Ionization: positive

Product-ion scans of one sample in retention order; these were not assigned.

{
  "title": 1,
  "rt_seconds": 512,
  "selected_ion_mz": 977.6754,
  "ms2": [[189.109, 2], [227.167, 2], [227.195, 3], [309.277, 2], [777.498, 2], [823.560, 1], [844.581, 2], [898.565, 1], [973.646, 17], [974.125, 3], [974.646, 15], [974.732, 3], [975.103, 3], [975.567, 2], [975.669, 4], [976.097, 2], [976.128, 2], [977.674, 100]]
}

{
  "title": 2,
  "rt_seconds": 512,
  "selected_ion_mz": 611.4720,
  "ms2": [[133.099, 6], [151.148, 6], [152.112, 5], [161.131, 5], [187.148, 6], [189.109, 5], [189.160, 8], [205.199, 8], [211.142, 4], [295.187, 5], [423.361, 100], [424.370, 24], [485.378, 5], [527.304, 5], [608.428, 9], [609.388, 12], [609.480, 7], [609.918, 5]]
}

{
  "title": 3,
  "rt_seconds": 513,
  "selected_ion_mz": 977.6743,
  "ms2": [[183.141, 1], [227.201, 3], [228.199, 2], [311.286, 2], [405.209, 1], [487.264, 1], [878.801, 1], [890.618, 2], [896.569, 1], [912.126, 2], [938.547, 2], [973.650, 14], [973.715, 4], [974.137, 1], [974.653, 6], [975.648, 4], [976.121, 3], [977.678, 100]]
}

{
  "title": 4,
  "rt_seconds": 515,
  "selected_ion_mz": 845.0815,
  "ms2": [[199.134, 4], [215.131, 5], [309.283, 5], [321.242, 5], [333.202, 4], [335.219, 5], [710.712, 5], [791.023, 5], [841.012, 7], [841.567, 17], [842.103, 9], [842.202, 4], [842.584, 18], [842.802, 4], [843.047, 15], [843.101, 4], [843.580, 17], [845.083, 100]]
}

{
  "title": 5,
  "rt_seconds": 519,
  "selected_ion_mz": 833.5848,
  "ms2": [[117.091, 52], [157.115, 23], [175.134, 60], [186.126, 40], [215.145, 22], [233.176, 19], [244.163, 29], [264.188, 24], [273.186, 23], [291.215, 28], [829.536, 28], [830.062, 25], [830.534, 58], [831.029, 50], [831.525, 28], [831.618, 27], [832.041, 31], [833.594, 100]]
}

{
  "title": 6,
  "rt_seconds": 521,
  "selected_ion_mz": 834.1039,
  "ms2": [[117.089, 45], [157.102, 32], [175.128, 42], [215.142, 45], [233.175, 59], [273.178, 40], [283.251, 30], [389.249, 51], [619.410, 28], [679.464, 26], [737.518, 26], [777.174, 28], [830.045, 57], [830.514, 75], [830.583, 41], [831.547, 100], [832.043, 97], [832.547, 91]]
}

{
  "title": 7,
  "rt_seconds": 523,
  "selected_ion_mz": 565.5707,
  "ms2": [[151.115, 6], [247.827, 5], [277.227, 4], [281.297, 14], [282.279, 51], [283.280, 13], [285.202, 4], [299.308, 8], [300.321, 4], [310.310, 62], [311.307, 14], [327.339, 11], [541.383, 4], [562.401, 6], [562.571, 22], [563.340, 8], [563.574, 16], [565.569, 100]]
}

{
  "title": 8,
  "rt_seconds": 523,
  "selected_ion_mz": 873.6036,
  "ms2": [[215.130, 8], [282.179, 9], [307.266, 13], [443.264, 9], [786.034, 9], [790.528, 9], [862.606, 10], [868.086, 9], [869.565, 48], [869.610, 22], [869.686, 10], [870.064, 43], [870.562, 40], [871.068, 21], [871.559, 23], [871.612, 18], [872.038, 9], [873.597, 100]]
}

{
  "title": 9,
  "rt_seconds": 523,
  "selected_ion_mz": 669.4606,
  "ms2": [[135.115, 8], [177.112, 8], [243.177, 8], [293.191, 12], [311.293, 8], [321.248, 12], [413.315, 10], [440.403, 9], [652.184, 11], [663.280, 9], [665.940, 9], [666.437, 19], [666.476, 15], [666.767, 9], [666.963, 9], [667.456, 20], [667.488, 16], [669.464, 100]]
}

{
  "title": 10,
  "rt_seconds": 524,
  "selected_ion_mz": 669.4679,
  "ms2": [[177.122, 5], [243.173, 4], [305.254, 6], [309.281, 9], [334.191, 4], [352.232, 4], [417.307, 5], [429.362, 5], [488.259, 4], [553.304, 4], [595.473, 6], [621.421, 4], [661.456, 4], [666.461, 9], [667.106, 7], [667.464, 15], [667.934, 5], [669.464, 100]]
}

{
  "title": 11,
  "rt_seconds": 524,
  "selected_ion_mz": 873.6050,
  "ms2": [[81.032, 9], [87.045, 11], [283.268, 11], [309.284, 11], [581.404, 9], [611.415, 10], [790.022, 12], [790.530, 15], [791.504, 15], [820.524, 10], [857.467, 9], [869.573, 51], [870.075, 55], [870.565, 32], [871.080, 15], [871.546, 27], [871.612, 19], [873.605, 100]]
}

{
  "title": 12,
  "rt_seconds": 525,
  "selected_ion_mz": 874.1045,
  "ms2": [[307.260, 12], [309.281, 22], [344.918, 8], [564.415, 7], [788.997, 7], [791.031, 9], [819.493, 7], [857.035, 7], [869.564, 14], [870.062, 26], [870.572, 36], [871.065, 9], [871.415, 8], [871.575, 10], [871.623, 15], [872.058, 10], [872.556, 26], [874.104, 100]]
}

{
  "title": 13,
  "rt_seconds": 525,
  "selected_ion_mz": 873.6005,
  "ms2": [[117.088, 10], [175.137, 5], [283.264, 6], [309.281, 17], [519.104, 5], [790.518, 11], [869.055, 6], [869.573, 27], [869.674, 5], [870.072, 39], [870.250, 7], [870.575, 22], [870.663, 10], [871.095, 19], [871.505, 7], [871.618, 22], [872.093, 9], [873.608, 100]]
}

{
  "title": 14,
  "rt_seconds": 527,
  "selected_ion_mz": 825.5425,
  "ms2": [[107.088, 15], [133.088, 16], [175.134, 18], [231.149, 11], [309.279, 23], [311.288, 26], [365.236, 11], [432.793, 15], [738.511, 12], [787.506, 15], [821.546, 26], [822.012, 25], [822.104, 12], [822.523, 14], [823.059, 22], [823.542, 50], [824.027, 29], [825.548, 100]]
}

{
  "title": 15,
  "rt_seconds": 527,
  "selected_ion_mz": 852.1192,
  "ms2": [[87.044, 15], [117.093, 36], [137.110, 13], [175.131, 24], [204.153, 14], [262.193, 13], [291.222, 13], [309.278, 21], [319.227, 18], [769.002, 14], [847.570, 17], [848.061, 86], [848.564, 100], [849.059, 37], [849.570, 24], [850.066, 18], [850.202, 19], [850.565, 30]]
}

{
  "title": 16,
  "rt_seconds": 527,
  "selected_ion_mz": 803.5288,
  "ms2": [[117.094, 11], [186.124, 8], [215.105, 8], [283.264, 9], [307.272, 9], [309.281, 27], [461.362, 9], [780.726, 8], [799.508, 18], [800.009, 11], [800.509, 15], [800.548, 17], [800.597, 13], [800.839, 11], [801.424, 8], [801.575, 100], [802.023, 23], [803.528, 91]]
}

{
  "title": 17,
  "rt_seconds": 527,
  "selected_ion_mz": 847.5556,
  "ms2": [[99.081, 8], [108.087, 7], [117.092, 12], [133.087, 8], [204.160, 10], [233.172, 10], [309.283, 16], [310.283, 14], [323.245, 8], [679.951, 8], [843.216, 8], [843.529, 9], [843.584, 14], [844.075, 9], [844.569, 28], [845.085, 40], [845.592, 69], [847.556, 100]]
}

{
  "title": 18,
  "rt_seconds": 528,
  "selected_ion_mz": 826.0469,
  "ms2": [[175.135, 15], [265.171, 14], [283.261, 15], [307.253, 13], [309.279, 24], [352.246, 12], [466.819, 12], [746.489, 17], [747.502, 14], [814.044, 12], [822.544, 29], [823.070, 19], [823.523, 38], [823.580, 33], [824.022, 14], [824.070, 14], [824.534, 44], [826.046, 100]]
}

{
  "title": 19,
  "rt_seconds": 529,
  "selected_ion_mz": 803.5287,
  "ms2": [[117.094, 15], [133.087, 7], [177.109, 9], [183.138, 7], [210.127, 7], [309.280, 20], [311.295, 8], [644.396, 9], [713.504, 7], [715.976, 13], [783.533, 7], [799.536, 9], [800.516, 14], [801.011, 13], [801.038, 12], [801.573, 39], [802.022, 8], [803.527, 100]]
}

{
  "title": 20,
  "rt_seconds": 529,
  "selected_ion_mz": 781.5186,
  "ms2": [[175.132, 14], [227.202, 10], [262.193, 10], [283.260, 14], [307.268, 14], [308.268, 18], [309.280, 37], [377.190, 15], [701.464, 11], [777.550, 16], [777.590, 17], [778.006, 17], [778.489, 10], [778.589, 14], [778.848, 10], [779.527, 42], [780.010, 15], [781.513, 100]]
}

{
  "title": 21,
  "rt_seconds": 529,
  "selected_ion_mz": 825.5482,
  "ms2": [[89.060, 6], [101.058, 9], [307.269, 7], [309.277, 17], [310.279, 6], [311.301, 8], [737.485, 10], [738.000, 15], [738.491, 10], [821.534, 9], [821.622, 8], [822.060, 10], [822.527, 14], [823.048, 10], [823.505, 8], [823.579, 13], [823.641, 7], [825.545, 100]]
}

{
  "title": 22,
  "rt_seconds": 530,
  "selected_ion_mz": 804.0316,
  "ms2": [[184.071, 9], [293.207, 9], [307.259, 14], [308.264, 7], [309.282, 33], [310.281, 7], [323.257, 7], [329.237, 7], [582.404, 7], [799.995, 7], [800.042, 7], [800.174, 8], [800.528, 15], [801.574, 34], [801.886, 9], [802.013, 8], [802.518, 29], [804.030, 100]]
}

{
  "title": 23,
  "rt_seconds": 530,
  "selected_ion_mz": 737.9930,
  "ms2": [[151.143, 20], [175.148, 35], [267.002, 20], [299.060, 52], [307.263, 59], [309.277, 44], [325.270, 21], [359.032, 26], [366.747, 19], [429.101, 27], [562.523, 21], [724.567, 23], [734.522, 32], [735.471, 34], [735.516, 54], [735.977, 43], [736.492, 52], [737.990, 100]]
}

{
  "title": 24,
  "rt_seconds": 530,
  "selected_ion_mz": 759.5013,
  "ms2": [[99.083, 11], [196.021, 12], [283.265, 16], [307.261, 12], [503.298, 10], [641.465, 10], [697.642, 12], [699.475, 12], [701.113, 10], [755.576, 12], [756.018, 12], [756.563, 20], [756.792, 13], [756.973, 11], [757.362, 13], [757.537, 85], [757.987, 26], [759.512, 100]]
}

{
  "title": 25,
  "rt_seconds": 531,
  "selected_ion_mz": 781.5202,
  "ms2": [[89.061, 10], [282.182, 5], [307.263, 11], [308.262, 5], [309.281, 18], [310.282, 7], [321.244, 5], [359.016, 5], [777.546, 10], [778.026, 9], [778.505, 14], [778.994, 7], [779.061, 5], [779.296, 5], [779.520, 15], [779.598, 7], [780.008, 20], [781.516, 100]]
}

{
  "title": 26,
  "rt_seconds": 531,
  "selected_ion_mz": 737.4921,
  "ms2": [[143.067, 12], [161.134, 16], [195.122, 11], [262.030, 11], [283.266, 21], [307.263, 12], [309.280, 38], [344.984, 11], [497.296, 11], [551.377, 11], [726.487, 13], [733.511, 10], [734.535, 10], [734.972, 17], [735.481, 46], [735.530, 27], [735.983, 35], [737.493, 100]]
}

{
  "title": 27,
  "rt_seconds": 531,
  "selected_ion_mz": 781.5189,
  "ms2": [[215.126, 6], [225.046, 7], [245.241, 5], [279.230, 5], [309.281, 34], [368.740, 6], [541.331, 8], [606.408, 6], [693.960, 6], [747.530, 6], [777.575, 6], [778.509, 6], [778.950, 6], [779.034, 6], [779.497, 11], [779.536, 15], [780.011, 12], [781.519, 100]]
}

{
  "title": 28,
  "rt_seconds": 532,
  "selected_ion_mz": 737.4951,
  "ms2": [[245.224, 6], [265.219, 6], [283.261, 8], [305.161, 8], [307.262, 7], [308.269, 8], [309.280, 26], [430.103, 7], [496.328, 10], [724.517, 7], [734.525, 10], [734.587, 7], [734.965, 11], [735.007, 6], [735.485, 14], [735.559, 18], [735.985, 19], [737.491, 100]]
}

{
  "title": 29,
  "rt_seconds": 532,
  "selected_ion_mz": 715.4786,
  "ms2": [[161.126, 11], [201.139, 12], [213.150, 11], [283.272, 16], [307.267, 25], [309.283, 50], [602.388, 12], [638.775, 13], [711.444, 13], [711.944, 12], [712.126, 12], [712.500, 14], [712.963, 18], [713.466, 50], [713.527, 59], [713.710, 12], [713.956, 47], [715.476, 100]]
}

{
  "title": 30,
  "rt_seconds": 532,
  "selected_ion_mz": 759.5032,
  "ms2": [[89.060, 4], [91.054, 4], [245.229, 6], [263.234, 5], [307.260, 10], [308.265, 7], [309.280, 15], [310.281, 6], [323.263, 4], [475.258, 5], [736.484, 5], [755.539, 4], [755.994, 4], [756.490, 5], [756.974, 5], [757.497, 15], [757.994, 12], [759.507, 100]]
}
